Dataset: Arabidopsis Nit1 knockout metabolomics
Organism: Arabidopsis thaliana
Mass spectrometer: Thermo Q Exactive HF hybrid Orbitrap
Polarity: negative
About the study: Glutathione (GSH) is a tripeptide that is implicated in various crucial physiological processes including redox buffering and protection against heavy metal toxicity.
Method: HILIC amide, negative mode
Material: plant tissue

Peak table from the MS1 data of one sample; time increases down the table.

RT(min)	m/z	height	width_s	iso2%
6.23	197.395	1.8e6	4	-
6.23	368.066	9.6e5	3	-
6.23	338.089	7.6e5	2	-
6.24	193.306	2.8e6	2	-
6.24	194.795	2.7e6	2	-
6.24	97.276	1.8e6	3	-
6.24	533.145	1.5e6	2	-
6.24	122.975	1.2e6	4	-
6.24	93.972	1.0e6	3	-
6.24	97.278	1.0e6	4	-
6.24	375.116	6.8e5	6	-
6.25	190.787	1.9e6	4	-
6.25	194.797	1.3e6	4	-
6.25	106.980	5.2e5	5	-
6.25	79.955	3.1e6	2	-
6.25	191.798	3.8e5	5	-
6.25	196.340	3.0e5	4	-
6.27	374.113	3.9e6	6	-
6.27	293.975	2.3e6	5	-
6.27	384.061	6.7e5	7	-
6.28	530.083	8.7e5	2	-
6.28	100.932	1.1e6	5	-
6.28	300.094	7.7e5	2	-
6.28	262.037	3.7e5	13	-
6.29	540.140	1.7e6	3	-
6.29	133.049	9.0e5	2	-
6.29	347.098	5.9e5	2	-
6.29	560.202	3.9e5	2	-
6.29	293.071	3.3e5	9	-
6.29	408.079	2.9e5	3	-
6.30	365.124	4.8e5	3	-
6.30	213.078	3.8e5	11	-
6.30	144.922	3.3e5	17	-
6.30	278.011	2.8e5	5	-
6.31	231.932	7.4e5	10	-
6.31	506.120	5.3e5	2	-
6.31	666.245	4.2e5	3	-
6.32	411.088	1.8e6	7	11
6.32	427.062	1.2e6	5	-
6.32	189.857	5.8e5	8	-
6.32	242.052	4.5e5	9	-
6.32	401.124	4.4e5	3	-
6.32	404.087	2.8e5	7	-
6.32	187.860	8.6e5	8	-
6.32	214.880	6.4e5	8	-
6.33	523.161	2.0e6	3	5
6.33	193.997	6.8e5	2	-
6.34	91.002	2.0e6	3	-
6.34	99.008	6.8e5	5	-
6.34	100.003	3.4e5	4	-
6.34	71.013	2.6e5	7	-
6.35	514.157	2.1e6	2	-
6.35	133.050	1.5e6	4	-
6.35	531.100	1.3e6	4	8
6.35	693.220	5.0e5	2	-
6.35	544.168	3.2e5	2	-
6.35	468.151	8.5e5	2	-
6.35	531.147	3.2e5	2	-
6.35	200.056	2.7e5	7	-
6.36	406.101	1.0e6	2	-
6.36	601.158	4.1e5	2	-
6.37	150.041	1.2e6	3	-
6.38	139.984	1.1e6	3	-
6.38	666.245	3.9e5	3	-
6.38	427.198	3.0e5	3	-
6.38	335.041	2.6e5	3	-
6.38	100.932	6.9e5	4	-
6.39	481.060	8.0e5	2	7
6.40	353.109	3.1e5	2	-
6.41	423.094	2.4e6	3	4
6.41	617.263	5.8e5	4	8
6.41	812.320	2.8e5	3	-
6.42	228.037	1.4e6	7	-
6.42	99.008	8.3e5	3	-
6.42	335.135	4.0e5	3	-
6.42	101.023	3.6e5	4	-
6.42	91.002	1.8e6	3	-
6.42	185.031	2.6e5	9	-
6.43	161.045	1.0e6	3	-
6.44	609.147	3.1e6	3	8
6.44	804.205	1.2e6	4	13
6.44	144.029	1.1e6	2	-
6.44	258.062	7.9e5	4	-
6.45	99.008	9.7e5	3	-
6.45	672.143	9.2e5	4	10
6.45	351.120	8.6e5	2	-
6.45	336.058	7.1e5	3	-
6.45	323.135	6.5e5	2	-
6.45	111.008	4.7e5	10	-
6.45	100.003	4.5e5	3	-
6.45	375.203	3.7e5	3	-
6.45	421.208	3.6e5	3	-
6.45	546.177	3.3e5	2	-
6.45	71.013	3.3e5	9	-
6.45	658.240	3.2e5	4	5
6.45	223.097	3.0e5	4	-
6.45	384.115	2.6e5	2	-
6.46	166.017	1.1e6	3	6
6.46	414.116	3.9e5	3	-
6.46	500.157	4.6e5	3	-
6.47	161.045	1.6e6	2	-
6.47	133.050	1.5e6	2	-
6.50	419.092	4.8e5	2	-
6.50	91.002	1.9e6	5	-
6.50	252.147	4.5e5	2	-
6.50	478.155	3.6e5	2	-
6.50	432.101	3.3e5	2	-
6.50	112.984	3.1e5	17	-
6.51	161.045	2.2e6	2	-
6.51	369.083	1.8e6	2	2
6.51	133.050	1.6e6	7	-
6.51	264.088	5.1e5	3	-
6.51	111.008	5.1e5	6	-
6.51	101.023	3.6e5	5	-
6.51	332.063	3.5e5	10	-
6.51	325.078	3.3e5	15	-
6.51	403.052	2.6e5	15	-
6.52	236.005	2.2e6	16	-
6.52	112.986	3.3e5	6	-
6.52	392.104	2.7e5	2	-
6.53	279.027	3.6e5	6	-
6.53	404.069	3.4e5	2	-
6.53	242.015	3.3e5	15	-
6.53	224.005	2.7e5	15	-
6.54	91.002	1.8e6	3	-
6.54	146.965	4.2e5	4	-
6.54	310.069	3.4e5	2	-
6.54	343.067	3.2e5	3	-
6.54	247.072	1.5e6	3	-
6.55	187.860	1.2e6	4	-
6.55	189.857	6.2e5	7	-
6.55	100.003	4.4e5	6	-
6.56	99.008	1.4e6	2	-
6.57	255.822	2.4e6	3	-
6.57	257.819	2.1e6	3	-
6.57	259.816	6.7e5	3	-
6.58	215.868	3.0e5	2	-
6.58	154.998	2.9e5	3	-
6.58	96.959	1.6e6	2	-
6.58	136.891	1.1e6	2	-
6.58	205.839	7.7e5	2	-
6.58	207.836	7.2e5	2	-
6.58	158.846	6.7e5	6	-
6.58	132.867	5.4e5	20	-
6.58	572.061	5.0e5	2	-
6.58	193.815	4.3e5	4	-
6.58	125.872	3.3e5	3	-
6.58	315.885	3.0e5	2	-
6.58	209.834	2.6e5	2	-
6.59	351.120	2.3e6	2	-
6.59	247.072	1.5e6	2	-
6.59	223.024	9.5e5	3	-
6.59	123.026	9.2e5	2	-
6.59	100.932	8.9e5	20	-
6.59	250.094	6.9e5	3	-
6.59	369.083	6.6e5	2	-
6.59	717.218	6.1e5	2	-
6.59	133.013	5.5e5	5	-
6.59	496.096	4.9e5	2	-
6.59	123.029	4.7e5	2	-
6.59	317.101	4.6e5	2	-
6.59	550.063	4.5e5	2	-
6.59	256.046	3.5e5	2	-
6.59	548.178	3.4e5	2	-
6.59	235.028	3.2e5	3	-
6.59	168.835	3.2e5	6	-
6.59	279.051	3.1e5	2	-
6.59	116.927	2.7e5	6	-
6.60	609.147	3.6e6	5	7
6.60	349.187	1.6e6	2	-
6.60	645.124	1.3e6	5	-
6.60	395.192	1.2e6	3	-
6.60	228.037	1.1e6	5	-
6.60	94.924	6.8e5	1	-
6.60	429.153	5.2e5	2	-
6.60	393.177	3.3e5	2	-
6.60	166.835	2.7e5	5	-
6.60	214.072	2.7e5	3	-
6.61	134.894	4.0e6	7	-
6.61	263.023	3.6e6	2	5
6.61	100.003	1.9e6	3	-
6.61	209.082	1.4e6	2	-
6.61	72.992	1.3e6	3	-
6.61	85.028	1.2e6	3	-
6.61	71.013	1.2e6	3	-
6.61	325.093	9.7e5	4	-
6.61	130.888	8.8e5	4	38
6.61	128.891	8.7e5	4	-
6.61	87.007	6.8e5	6	-
6.61	273.075	5.8e5	3	-
6.61	183.015	5.7e5	5	-
6.61	135.894	5.2e5	8	-
6.61	154.849	4.8e5	4	-
6.61	72.942	4.8e5	2	-
6.61	185.031	4.8e5	5	-
6.61	156.846	4.4e5	5	-
6.61	172.957	3.7e5	4	-
6.61	236.929	3.6e5	4	-
6.61	155.910	3.5e5	4	-
6.61	563.178	2.7e5	2	-
